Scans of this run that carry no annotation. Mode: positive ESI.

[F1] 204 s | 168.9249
119.9510=6 120.0237=81 125.9737=12 138.0341=8 142.0080=5 150.9144=9 168.9250=100

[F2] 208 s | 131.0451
98.0474=9 112.9559=100 119.9509=5 120.0236=63

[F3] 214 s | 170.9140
113.9638=16 119.9509=10 120.0236=100 129.9586=37 138.0342=30 142.9673=5 143.9743=58 147.9692=18 152.9035=12 153.1020=6 154.1102=16 155.9743=22 157.9648=12 170.9141=95

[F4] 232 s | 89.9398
72.0807=100 73.0840=9 77.9987=30 82.9965=12 87.0041=18

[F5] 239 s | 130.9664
112.9559=100 120.0237=11 130.9665=55

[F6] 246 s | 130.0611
63.9543=6 71.0262=6 72.9371=7 83.9989=5 84.0445=7 85.0898=5 86.0179=7 99.9481=17 112.9558=100 113.0584=8 119.9505=6 120.0237=27

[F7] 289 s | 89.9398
57.9214=4 58.0646=12 68.9934=26 71.0684=8 77.9433=5 77.9987=100 82.9965=45 87.0040=60

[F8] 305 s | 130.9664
112.9559=100 120.0237=13 130.9665=53

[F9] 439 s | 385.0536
366.7555=51 366.8002=16 368.0766=100

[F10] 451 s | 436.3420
115.8616=4 155.0509=4 214.9649=4 251.0471=6 298.3010=4 315.8886=4 337.8886=36 355.8352=23 363.8547=6 373.8453=15 389.8549=5 391.2036=9 391.2841=35 391.7953=11 417.7911=100 418.7719=16

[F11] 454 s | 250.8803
152.0280=5 231.8622=5 231.9943=3 232.8698=52 250.8805=100

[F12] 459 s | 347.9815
136.0619=95 249.8726=100 250.0048=66 267.8831=55 302.9236=9 320.9342=4 329.8388=13

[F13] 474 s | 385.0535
350.0663=6 366.7557=10 367.0925=38 368.0767=100

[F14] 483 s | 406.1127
307.9827=8 325.0352=4 325.8727=14 343.0445=32 360.9015=100 361.0405=18 369.9362=8 387.8301=6 387.9492=16

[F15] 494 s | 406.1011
307.9823=10 325.8723=11 326.8692=42 344.8803=5 360.9015=100 361.0408=8 369.9388=8 378.0385=5 387.9490=23 388.8244=20

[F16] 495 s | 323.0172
304.0242=100 305.0276=7 323.0187=78

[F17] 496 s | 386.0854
350.0661=15 368.0765=100 369.0800=25

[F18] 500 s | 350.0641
304.0244=17 322.0348=100 350.0661=82

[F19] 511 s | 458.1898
413.1343=100

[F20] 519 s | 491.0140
126.8445=49 127.0361=40 147.9454=56 148.8387=45 177.0384=41 245.1844=41 267.8617=47 275.3278=43 297.2382=44 326.0779=46 390.1304=50 406.9928=43 413.2602=48 428.1003=60 460.2628=51 469.1519=58 473.8502=100 483.8322=42 484.5905=51

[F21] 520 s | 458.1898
115.8396=5 127.9255=5 128.0020=6 131.0246=5 167.1396=5 174.9022=5 184.1542=5 227.8741=5 246.0810=5 256.2578=5 372.8064=5 386.7014=5 403.8898=5 413.1341=13 413.9474=11 414.1378=100 440.2486=5 440.8066=17 440.8797=26 441.8748=17

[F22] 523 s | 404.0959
104.9559=6 107.0710=5 127.9003=5 156.1223=6 171.7941=7 189.9105=6 192.9863=6 212.1558=5 215.0939=5 224.0301=6 262.0667=6 285.9219=7 323.8835=22 324.1230=6 324.8804=69 337.7329=6 341.0365=11 358.9223=14 359.0595=55 385.8400=23 386.8364=100 387.0942=6

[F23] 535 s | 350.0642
304.0242=14 322.0346=100 350.0659=53

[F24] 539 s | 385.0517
350.0664=7 367.0923=15 367.1873=5 368.0764=100

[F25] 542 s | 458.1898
413.1342=100 439.8837=8 440.8795=6

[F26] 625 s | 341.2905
92.9008=7 105.9356=9 126.0337=6 188.0128=6 227.1733=9 227.1764=9 275.7700=8 279.1447=16 282.1942=12 284.0467=8 291.1995=22 296.9253=12 297.1557=67 297.1918=30 323.0937=7 324.2055=10 324.7228=10 325.0003=7 325.0956=7 333.2344=16 333.7264=100 334.2278=34

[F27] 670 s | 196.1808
58.0646=8 120.0237=100 151.9225=5 165.9016=5 168.1134=5 169.9330=20 177.9142=10 178.0274=4 179.9285=17 183.9121=9

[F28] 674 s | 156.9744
94.9657=6 113.0178=4 113.9637=4 120.0237=35 138.9639=100 156.9745=88

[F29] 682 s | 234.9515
120.0237=90 172.8620=14 179.1066=9 190.8725=6 190.9905=55 193.9168=4 193.9660=4 206.9168=22 209.0015=4 216.9412=73 216.9869=12 224.9269=9 226.1676=6 234.9519=100

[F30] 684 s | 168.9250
120.0237=100 150.9146=5 168.9252=47

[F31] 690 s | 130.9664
112.9559=100 120.0237=36 130.9665=55

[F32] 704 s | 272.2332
120.0237=100 197.9723=27 225.9674=7 230.8676=6 253.8368=5 253.8871=5 253.8988=6 255.1705=21

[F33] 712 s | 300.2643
120.0237=30 193.1385=10 227.1756=100

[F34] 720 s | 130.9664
112.9559=100 120.0236=17 130.9665=54

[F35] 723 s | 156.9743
94.9656=72 112.9762=26 120.0237=72 122.9718=13 126.9556=15 138.9639=100 156.9744=88

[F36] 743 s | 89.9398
52.0446=6 55.9324=6 64.9313=6 65.0532=6 68.9936=14 71.0723=6 75.9593=6 77.9206=7 77.9987=100 82.9965=47 87.0040=44 88.1132=6

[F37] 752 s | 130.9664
112.9559=100 120.0236=12 130.9665=57

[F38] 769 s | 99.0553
71.0491=8 80.9927=100 81.0698=15

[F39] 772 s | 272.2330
120.0237=100 197.9723=36 199.9515=4 225.9672=8 227.9541=6 253.8365=8 253.8997=14 255.1705=11

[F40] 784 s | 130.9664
112.9559=100 120.0237=13 130.9665=57

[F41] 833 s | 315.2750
105.9348=4 120.0237=55 227.1755=44 252.8283=100 270.8388=91 288.8492=16

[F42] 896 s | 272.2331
60.0074=6 61.0644=5 105.9513=6 120.0237=100 224.1056=7 238.9112=8 253.8914=10 254.9879=12 255.1704=23 269.7106=7

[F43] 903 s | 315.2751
79.8975=4 92.9952=6 97.9742=4 120.0236=35 184.0199=5 189.0183=5 216.8968=5 227.1755=100 249.7910=5 252.8282=35 253.1575=5 258.1964=35 270.8386=32 297.1386=10 300.2310=29

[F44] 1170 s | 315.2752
99.8834=5 101.1085=5 136.0056=9 159.9529=5 166.0414=4 175.8628=5 227.1755=100 239.0872=5 252.8278=11 266.2087=4 270.8389=13

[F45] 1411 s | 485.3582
184.1698=6 302.1963=89 303.1996=100 425.3094=22

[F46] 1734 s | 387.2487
338.2156=16 356.2261=22 370.2419=100

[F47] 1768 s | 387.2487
338.2156=17 356.2260=24 369.2386=5 370.2419=100

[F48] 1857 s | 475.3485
120.9318=5 365.2604=4 387.2490=100 389.9269=9 414.9619=12 422.7692=5 430.2726=42 456.9956=19 458.0044=7 467.5207=5

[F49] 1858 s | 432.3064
117.9951=6 136.0056=4 207.1493=20 208.1330=11 209.1648=52 210.1490=13 210.9502=6 224.1761=14 228.1585=7 244.2026=9 320.9190=34 322.9161=37 334.2132=19 336.2281=100 337.2314=6 353.2545=7 414.9206=4 415.3068=25 416.2893=17

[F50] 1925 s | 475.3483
136.8178=5 144.8221=5 209.1019=5 257.0553=5 307.8089=5 316.1674=5 323.9658=5 387.2487=100 414.9603=11 423.4239=7 429.7566=7 430.2731=51 435.6543=6 439.7325=6 456.9955=16 458.4286=6

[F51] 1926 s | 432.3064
208.9531=12 210.9502=18 318.9227=11 320.9192=100 321.9222=4 322.9160=73

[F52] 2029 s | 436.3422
209.1647=21 210.1489=16 210.1684=11 211.1525=7 226.1914=44 227.1949=27 228.1589=4 336.2282=82 337.2317=100 417.3220=19 418.3257=42

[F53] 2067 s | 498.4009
210.1483=15 211.1526=6 253.1904=8 336.2265=6 337.2120=28 338.2151=31 354.2380=9 355.2210=8 356.2256=13 369.3214=13 370.3246=12 422.3007=11 423.3039=68 435.3057=5 440.3111=20 441.3143=77 452.3109=21 453.3143=100 462.3509=15 479.3587=14 480.3615=81 481.3376=44

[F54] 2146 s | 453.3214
209.1654=14 210.1494=4 226.1920=7 336.2289=16 435.3340=100

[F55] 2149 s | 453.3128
209.1653=13 210.1494=5 226.1919=8 336.2288=16 435.3339=100 436.3376=6

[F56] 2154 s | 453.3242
209.1653=13 210.1493=4 226.1918=7 336.2288=16 417.3234=4 435.3338=100 436.3375=5

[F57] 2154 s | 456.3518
209.1649=14 210.1683=17 211.1716=7 226.1914=4 227.1949=5 337.2317=9 338.2345=14 419.3289=6 437.3393=100 438.3421=5 456.3522=63

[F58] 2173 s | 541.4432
137.8365=4 145.8286=4 229.8732=4 453.3445=10 454.3461=100 507.2643=11 512.2664=7 524.1174=10

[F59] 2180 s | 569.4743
368.0788=5 369.0814=10 453.3455=100 524.1182=14 569.4797=5

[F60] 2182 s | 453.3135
209.1651=13 226.1917=7 336.2285=14 435.3334=100

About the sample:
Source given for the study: environmental samples
Mass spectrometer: LTQ Orbitrap Velos Pro
Sample: material: stream water; time: day 0; treatment: DBNPA biocide; microcosm type: biotic; setting: West Elk stream; health: hydraulic fracturing unimpacted
Title: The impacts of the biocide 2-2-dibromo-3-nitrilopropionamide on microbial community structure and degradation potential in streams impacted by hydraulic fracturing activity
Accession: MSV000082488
